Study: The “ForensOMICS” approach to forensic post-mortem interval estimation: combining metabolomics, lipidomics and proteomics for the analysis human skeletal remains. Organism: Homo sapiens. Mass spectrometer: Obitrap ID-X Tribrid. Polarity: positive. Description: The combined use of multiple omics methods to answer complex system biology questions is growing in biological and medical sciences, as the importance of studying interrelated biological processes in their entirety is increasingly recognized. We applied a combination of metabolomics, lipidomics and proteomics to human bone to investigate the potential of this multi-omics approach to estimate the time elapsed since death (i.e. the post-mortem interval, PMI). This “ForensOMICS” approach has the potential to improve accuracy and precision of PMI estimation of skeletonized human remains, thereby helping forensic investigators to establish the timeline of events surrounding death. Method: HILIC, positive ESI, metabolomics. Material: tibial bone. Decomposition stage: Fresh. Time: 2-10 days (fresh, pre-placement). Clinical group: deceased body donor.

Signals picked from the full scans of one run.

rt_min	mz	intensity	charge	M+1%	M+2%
2.05	651.1195	3.0e5	-	-	-
2.05	612.7597	2.9e5	-	-	-
2.05	696.4989	2.7e5	-	-	-
2.05	739.0188	2.7e5	-	-	-
2.05	181.5040	2.5e5	-	-	-
2.05	186.8815	2.5e5	-	-	-
2.05	181.3783	2.4e5	-	-	-
2.05	181.3830	2.4e5	-	-	-
2.05	768.5451	2.4e5	-	-	-
2.05	186.8862	2.3e5	-	-	-
2.05	746.5293	2.2e5	-	-	-
2.05	172.3751	1.7e5	-	-	-
2.05	720.0097	1.6e5	-	-	-
2.09	134.0595	3.0e5	-	-	-
2.09	452.3208	1.6e5	-	-	-
2.10	329.0039	2.2e5	-	-	-
2.10	747.0217	1.7e5	-	-	-
2.10	816.0791	1.6e5	-	-	-
2.10	512.3782	1.5e5	-	-	-
2.13	572.7377	3.0e5	3	67	-
2.13	237.1689	2.6e5	-	-	-
2.13	228.1951	2.0e5	-	-	-
2.14	850.0992	3.1e5	-	-	-
2.14	193.1428	1.8e5	-	-	-
2.14	215.1247	1.5e5	-	-	-
2.14	333.2048	1.1e5	-	-	-
2.14	102.0910	5.6e4	-	-	-
2.15	548.0486	3.1e5	-	-	-
2.15	301.2153	3.0e5	-	-	-
2.15	562.7241	2.4e5	-	-	-
2.15	337.2363	1.8e5	-	-	-
2.15	111.0912	1.8e5	-	-	-
2.15	555.3947	1.3e5	-	-	-
2.16	572.4023	3.1e5	-	-	-
2.16	377.2297	3.0e5	-	-	-
2.16	786.0406	2.4e5	-	-	-
2.16	309.2051	1.2e5	-	-	-
2.16	230.1741	1.2e5	-	-	-
2.17	587.4126	2.0e5	-	-	-
2.17	644.4560	1.2e5	2	73	-
2.17	172.1326	9.7e4	-	-	-
2.17	586.4139	9.6e4	-	-	-
2.17	882.1180	8.2e4	-	-	-
2.17	214.1431	6.8e4	-	-	-
2.17	109.1007	5.3e4	-	-	-
2.18	393.2244	2.0e5	-	-	-
2.18	335.2206	1.9e5	1	28	-
2.18	274.1640	1.9e5	-	-	-
2.18	608.7644	1.7e5	-	-	-
2.18	601.4151	1.5e5	3	106	-
2.18	683.4692	1.3e5	-	-	-
2.18	391.2093	5.9e4	-	-	-
2.19	351.2147	2.3e5	1	24	-
2.19	544.3799	2.1e5	3	98	-
2.19	195.1372	1.8e5	-	-	-
2.19	198.1482	1.4e5	-	-	-
2.19	173.1166	1.2e5	-	-	-
2.19	272.1847	1.1e5	-	-	-
2.19	213.1477	9.3e4	-	-	-
2.19	558.3462	8.8e4	-	-	-
2.20	293.2101	1.4e5	-	-	-
2.20	313.2364	1.2e5	-	-	-
2.20	317.2101	1.0e5	-	-	-
2.20	330.2630	8.7e4	-	-	-
2.20	471.7947	7.7e4	-	-	-
2.20	656.5291	5.5e4	-	-	-
2.21	807.5526	2.8e5	-	-	-
2.21	577.3999	2.6e5	-	-	-
2.21	666.9709	2.5e5	-	-	-
2.21	229.1173	2.3e5	-	-	-
2.21	559.0545	1.9e5	-	-	-
2.21	354.2328	1.7e5	-	-	-
2.21	155.1061	1.6e5	-	-	-
2.21	277.2153	1.6e5	-	-	-
2.21	728.5862	1.4e5	-	-	-
2.21	526.4303	1.3e5	-	-	-
2.21	384.2225	1.3e5	-	-	-
2.21	808.0541	1.3e5	-	-	-
2.21	687.9312	1.2e5	-	-	-
2.21	268.1746	1.2e5	-	-	-
2.21	340.3568	1.1e5	-	-	-
2.21	376.3054	1.1e5	-	-	-
2.21	235.1684	9.3e4	-	-	-
2.21	100.2375	9.3e4	-	-	-
2.21	100.1817	9.1e4	-	-	-
2.21	363.2021	8.7e4	-	-	-
2.21	100.1799	8.2e4	-	-	-
2.21	631.4412	7.7e4	-	-	-
2.21	100.2357	7.4e4	-	-	-
2.21	103.9551	4.9e4	-	-	-
2.21	102.6259	4.7e4	-	-	-
2.22	102.6277	5.3e4	-	-	-
2.23	665.4175	1.7e5	-	-	-
2.23	491.8749	1.3e5	-	-	-
2.23	630.4406	9.1e4	-	-	-
2.23	275.1995	7.4e4	-	-	-
2.23	467.3000	7.0e4	-	-	-
2.23	102.6834	6.0e4	-	-	-
2.23	314.1699	4.8e4	-	-	-
2.23	664.4557	4.3e4	-	-	-
2.24	287.1591	2.7e5	-	-	-
2.24	688.4820	2.7e5	-	-	-
2.24	592.0761	2.6e5	-	-	-
2.24	630.7684	2.1e5	3	58	-
2.24	312.3613	1.9e5	-	-	-
2.24	616.4273	1.5e5	-	-	-
2.24	522.9996	1.4e5	-	-	-
2.24	323.1616	1.3e5	-	-	-
2.24	428.2479	1.2e5	-	-	-
2.24	253.1636	1.2e5	-	-	-
2.24	660.9844	1.1e5	-	-	-
2.24	577.3643	1.1e5	-	-	-
2.24	384.2948	9.2e4	-	-	-
2.24	593.3860	9.0e4	-	-	-
2.24	241.1538	8.5e4	-	-	-
2.24	388.2680	8.4e4	-	-	-
2.24	309.2261	8.2e4	-	-	-
2.24	328.2655	6.8e4	-	-	-
2.25	310.2400	2.8e5	1	22	-
2.25	710.9973	1.5e5	-	-	-
2.25	270.1438	8.2e4	-	-	-
2.25	192.1377	5.5e4	-	-	-
2.26	342.3724	1.4e5	-	-	-
2.26	217.1063	7.4e4	-	-	-
2.26	358.2430	7.3e4	-	-	-
2.26	567.3596	4.2e4	-	-	-
2.27	145.0966	3.0e5	-	-	-
2.27	348.2526	2.7e5	-	-	-
2.27	588.4311	1.9e5	1	40	-
2.27	574.4154	1.9e5	-	-	-
2.27	969.6674	1.9e5	-	-	-
2.27	602.4439	1.6e5	-	-	-
2.27	732.5083	1.5e5	2	131	-
2.27	573.7301	1.4e5	3	72	-
2.27	270.3145	9.8e4	-	-	-
2.27	579.3710	9.4e4	-	-	-
2.27	194.1169	9.2e4	-	-	-
2.27	508.6586	7.9e4	-	-	-
2.27	605.4578	7.8e4	-	-	-
2.27	117.1018	7.6e4	-	-	-
2.27	186.1119	7.5e4	-	-	-
2.27	338.2713	6.3e4	-	-	-
2.27	105.0723	5.7e4	-	-	-
2.27	105.1294	5.5e4	-	-	-
2.27	514.3894	4.8e4	-	-	-
2.28	286.3095	1.5e5	-	-	-
2.28	755.0229	1.1e5	-	-	-
2.28	851.5791	1.1e5	2	122	-
2.28	674.4668	1.1e5	2	77	-
2.28	240.1586	9.2e4	-	-	-
2.30	134.0629	2.0e5	-	-	-
2.30	754.5210	2.0e5	-	-	-
2.30	575.4187	7.5e4	-	-	-
2.30	696.9815	7.3e4	-	-	-
2.30	588.4053	7.2e4	3	148	-
2.30	267.1794	6.9e4	-	-	-
2.30	402.2690	6.0e4	-	-	-
2.30	479.3084	5.8e4	-	-	-
2.30	318.2783	5.5e4	-	-	-
2.31	628.4375	1.9e5	-	-	-
2.31	228.2678	1.3e5	-	-	-
2.32	603.0811	9.2e4	-	-	-
2.32	628.7713	8.4e4	-	-	-
2.32	718.9942	7.9e4	2	69	-
2.32	601.3527	5.5e4	-	-	-
2.32	660.7892	4.6e4	-	-	-
2.33	933.6387	1.1e5	-	-	-
2.33	423.3354	6.9e4	-	-	-
2.34	667.1322	3.1e5	-	-	-
2.34	776.5341	1.5e5	2	78	-
2.34	896.1066	4.6e4	-	-	-
2.35	539.0477	1.6e5	-	-	-
2.35	324.2555	1.5e5	-	-	-
2.35	219.1736	1.4e5	-	-	-
2.35	798.5467	1.3e5	2	97	-
2.35	402.2957	1.2e5	-	-	-
2.35	762.5183	1.1e5	2	80	-
2.35	820.5604	1.1e5	2	81	-
2.35	718.4922	9.4e4	1	57	-
2.35	483.8770	8.5e4	-	-	-
2.35	921.6890	7.9e4	-	-	-
2.35	215.1019	7.3e4	-	-	-
2.35	288.1546	6.8e4	-	-	-
2.35	603.4156	6.4e4	-	-	-
2.35	213.1227	6.0e4	-	-	-
2.35	618.0908	4.6e4	-	-	-
2.35	519.0407	4.4e4	-	-	-
2.35	629.3844	4.3e4	-	-	-
2.35	608.3831	1.3e5	-	-	-
2.35	366.2247	1.2e5	-	-	-
2.35	508.3241	1.2e5	-	-	-
2.35	173.4630	1.2e5	-	-	-
2.35	740.5062	1.1e5	2	65	-
2.35	469.3598	1.1e5	2	45	-
2.35	345.2455	9.9e4	-	-	-
2.35	367.2688	9.4e4	-	-	-
2.35	493.9837	8.5e4	-	-	-
2.35	199.1070	7.5e4	-	-	-
2.35	775.9846	7.0e4	-	-	-
2.35	258.1440	6.7e4	-	-	-
